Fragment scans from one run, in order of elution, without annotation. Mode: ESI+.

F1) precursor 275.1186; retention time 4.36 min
40.9615,8; 114.0549,18; 156.0404,10; 157.0496,5; 158.0373,100

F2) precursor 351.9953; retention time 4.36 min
112.0543,16; 156.0422,100

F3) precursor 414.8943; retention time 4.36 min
136.9356,100; 218.9352,5; 218.9456,5

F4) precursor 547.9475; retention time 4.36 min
156.0474,57; 208.0134,100; 209.0239,8; 210.0043,78; 281.0122,41; 377.0706,6; 379.0515,6; 379.0652,8

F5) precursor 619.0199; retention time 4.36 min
156.0387,100; 208.0073,12; 208.0215,8; 281.0122,40

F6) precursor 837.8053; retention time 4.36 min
176.8611,20; 178.8701,20; 305.9734,40; 372.8258,60; 374.8363,40; 443.9065,80; 443.9213,40; 445.9072,100; 499.8815,40; 541.8633,80; 541.8764,60; 543.8376,40; 543.8835,100; 543.9064,60; 639.8555,40; 639.8804,40; 641.8369,80; 641.8654,40

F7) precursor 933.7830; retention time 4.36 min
234.9169,35; 305.9857,18; 372.8095,18; 372.8366,18; 443.8799,18; 470.7878,18; 470.8214,53; 541.8699,35; 541.8961,53; 541.9288,18; 568.7902,53; 639.8591,100; 639.9053,18; 666.7561,35; 737.7968,70; 737.8273,99; 737.8654,53; 835.8014,35

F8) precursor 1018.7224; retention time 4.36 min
332.8908,100; 377.0296,33; 430.8526,33; 528.8387,100; 626.8029,100; 722.8385,33; 724.8006,33; 822.7349,33; 822.7712,33; 823.0937,33; 849.9701,33

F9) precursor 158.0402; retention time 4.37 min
40.9607,100

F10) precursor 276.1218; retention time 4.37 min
40.9625,34; 98.9661,7; 99.9724,7; 104.1086,21; 112.0501,7; 114.0461,34; 114.0596,14; 115.0493,21; 156.0302,7; 157.0446,14; 158.0412,100; 159.0409,96

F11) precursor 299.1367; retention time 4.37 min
94.9248,8; 112.0456,15; 112.0530,23; 156.0284,15; 156.0372,64; 182.0531,100

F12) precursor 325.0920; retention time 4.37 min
112.0515,17; 156.0425,100

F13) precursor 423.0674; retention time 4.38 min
112.0486,7; 156.0425,100; 189.1244,4; 189.1360,4; 208.0118,4

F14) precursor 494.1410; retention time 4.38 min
156.0425,100

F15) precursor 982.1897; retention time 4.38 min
208.0118,7; 377.0631,28; 475.0487,19; 546.1121,100; 644.0795,22; 715.1570,51; 813.1356,53; 884.1777,16; 884.2111,31; 982.1887,22

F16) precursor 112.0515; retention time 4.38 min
83.9091,100

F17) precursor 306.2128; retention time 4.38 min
60.0567,19; 70.0669,18; 118.0866,100; 130.0861,26; 172.1078,17; 189.1322,52

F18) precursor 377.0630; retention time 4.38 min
208.0138,100

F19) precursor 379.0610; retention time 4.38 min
40.9616,28; 208.0138,55; 209.0162,7; 210.0088,100

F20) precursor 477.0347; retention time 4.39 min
40.9625,5; 94.9303,83; 176.8727,13; 208.0098,100; 209.0162,5; 210.0088,54; 245.9574,5; 245.9706,5; 263.9678,13

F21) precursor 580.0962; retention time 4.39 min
208.0138,35; 241.9978,100; 411.0451,5

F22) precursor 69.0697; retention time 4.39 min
41.0425,100

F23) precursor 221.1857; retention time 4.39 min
60.0818,6; 104.1071,100

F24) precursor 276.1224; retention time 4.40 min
40.9616,38; 85.0275,7; 98.9717,7; 112.0456,7; 114.0536,20; 114.0611,7; 115.0493,11; 156.0530,7; 158.0394,75; 159.0444,100

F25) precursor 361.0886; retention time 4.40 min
98.9717,15; 118.0805,8; 158.0359,8; 170.0401,8; 172.1134,8; 189.1360,15; 192.0362,63; 208.0118,100; 230.0623,8; 301.1362,15

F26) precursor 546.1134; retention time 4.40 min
208.0138,100

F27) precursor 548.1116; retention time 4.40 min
208.0098,100; 209.0182,5; 210.0088,94; 281.0057,7; 379.0576,7; 379.0659,5; 379.1014,5

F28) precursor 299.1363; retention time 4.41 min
112.0500,15; 138.0646,5; 156.0424,62; 182.0569,100

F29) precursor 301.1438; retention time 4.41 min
56.9614,17; 86.0986,17; 114.0491,17; 124.0388,51; 140.0431,17; 153.0257,86; 170.0456,100; 184.0513,34

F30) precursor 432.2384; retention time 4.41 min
170.0401,15; 210.0088,5; 271.0951,5; 280.0807,5; 283.1273,5; 284.1237,5; 301.1484,100

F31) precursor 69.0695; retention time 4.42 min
41.0407,100

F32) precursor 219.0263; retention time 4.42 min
59.0709,67; 102.0881,67; 118.0834,100

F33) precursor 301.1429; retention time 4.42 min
56.9624,25; 114.0475,25; 124.0402,100; 126.0516,25; 140.0247,25; 140.0380,25; 153.0099,25; 158.0339,25; 170.0491,100; 184.0454,25; 188.0532,25

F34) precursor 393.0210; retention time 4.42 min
158.0357,9; 166.0724,17; 208.0136,26; 223.9666,50; 241.1174,17; 242.1265,100; 242.1396,34; 242.1484,9

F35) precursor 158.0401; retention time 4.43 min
40.9624,100

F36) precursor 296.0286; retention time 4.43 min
178.8647,100

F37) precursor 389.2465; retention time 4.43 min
60.0512,20; 70.0645,40; 112.0871,40; 129.0510,20; 155.9967,20; 157.1149,20; 183.1467,40; 200.0573,40; 225.1585,40; 225.1817,40; 233.1544,20; 258.0558,100; 258.0694,40; 258.0897,20; 372.2159,40; 372.2376,20; 389.2421,80

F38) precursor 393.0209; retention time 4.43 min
94.9247,17; 112.8889,17; 156.0388,17; 166.0688,34; 208.0075,68; 223.9645,84; 241.1086,34; 241.1283,17; 242.1243,100; 276.1645,17

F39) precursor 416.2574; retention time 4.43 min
71.0868,6; 86.0946,6; 112.8979,11; 154.0790,6; 239.1554,6; 239.1728,11; 267.1414,6; 268.1414,11; 285.1689,100

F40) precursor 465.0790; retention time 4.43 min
165.9583,8; 208.0156,24; 208.0237,16; 243.9997,8; 244.0743,8; 278.0171,8; 285.1476,8; 296.0320,100; 296.0562,8

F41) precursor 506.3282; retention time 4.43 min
114.8879,9; 118.0849,28; 176.8613,9; 372.1996,9; 372.2295,19; 372.2430,9; 389.2643,100

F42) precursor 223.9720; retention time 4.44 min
96.0411,100; 100.0622,100; 126.0531,100

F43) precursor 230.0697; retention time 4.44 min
96.0466,8; 98.9730,100; 118.0818,8; 124.0371,8; 153.0185,8

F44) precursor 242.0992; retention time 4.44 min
98.9744,100

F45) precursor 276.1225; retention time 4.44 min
40.9624,37; 85.0287,22; 85.0339,15; 98.9646,7; 114.0475,48; 115.0506,15; 156.0335,7; 156.0440,7; 157.0426,7; 158.0356,100; 158.0551,15; 159.0459,78; 159.1133,7

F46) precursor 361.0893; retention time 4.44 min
96.0755,17; 98.9744,35; 114.8864,17; 124.0386,17; 140.0546,17; 140.0645,52; 158.0392,17; 161.1244,17; 170.0472,35; 192.0282,69; 208.0176,100; 230.0556,35; 230.0854,52; 301.1310,17; 301.1432,17

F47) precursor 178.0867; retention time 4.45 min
56.0487,50; 57.0536,25; 70.0597,25; 77.0354,25; 91.0575,50; 108.0828,25; 117.0579,50; 119.0903,50; 132.0776,100; 134.0878,25; 160.0684,50

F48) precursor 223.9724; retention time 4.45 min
45.0331,33; 85.0248,100; 138.0512,33

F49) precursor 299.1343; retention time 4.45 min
127.9948,25; 156.0405,100; 182.0605,100

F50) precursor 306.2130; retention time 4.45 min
60.0567,19; 70.0633,17; 118.0864,100; 130.0859,25; 172.1095,10; 189.1377,51

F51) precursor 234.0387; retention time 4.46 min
102.9660,50; 111.0438,100; 117.0444,50; 117.0611,100; 117.0961,100; 119.0889,50; 155.0592,50

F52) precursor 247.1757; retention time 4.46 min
70.0621,20; 112.0827,16; 118.0865,100; 130.0988,12

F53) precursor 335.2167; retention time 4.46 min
60.0796,27; 85.0275,81; 144.1013,4; 159.0638,33; 218.1357,100

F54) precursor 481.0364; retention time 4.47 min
85.0301,14; 159.0603,7; 176.8763,7; 218.1378,7; 223.9730,41; 223.9983,7; 230.0621,7; 230.0856,7; 242.0589,7; 260.0350,7; 260.0599,20; 278.0078,7; 295.9959,7; 296.0297,100

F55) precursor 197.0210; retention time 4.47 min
152.9178,100; 152.9335,100

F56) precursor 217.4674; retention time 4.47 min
85.0301,100; 85.3842,13; 100.1072,25

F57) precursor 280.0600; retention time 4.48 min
40.9597,100; 120.0723,42; 120.0846,14; 133.0501,14; 149.0124,28; 150.0211,28; 150.0365,28; 177.0988,14; 202.0519,14

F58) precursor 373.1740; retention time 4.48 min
85.0327,7; 112.0500,10; 118.0926,7; 156.0424,100; 184.0798,7; 218.1399,10; 242.0742,7; 242.0960,7

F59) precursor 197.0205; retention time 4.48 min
84.0777,100

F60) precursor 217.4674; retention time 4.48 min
57.0292,14; 58.0610,14; 60.0839,14; 85.0248,100; 85.0378,28; 100.1057,14; 144.0995,14

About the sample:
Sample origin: Homo sapiens
Instrument: ABI Sciex 6600 TripleTOF
Run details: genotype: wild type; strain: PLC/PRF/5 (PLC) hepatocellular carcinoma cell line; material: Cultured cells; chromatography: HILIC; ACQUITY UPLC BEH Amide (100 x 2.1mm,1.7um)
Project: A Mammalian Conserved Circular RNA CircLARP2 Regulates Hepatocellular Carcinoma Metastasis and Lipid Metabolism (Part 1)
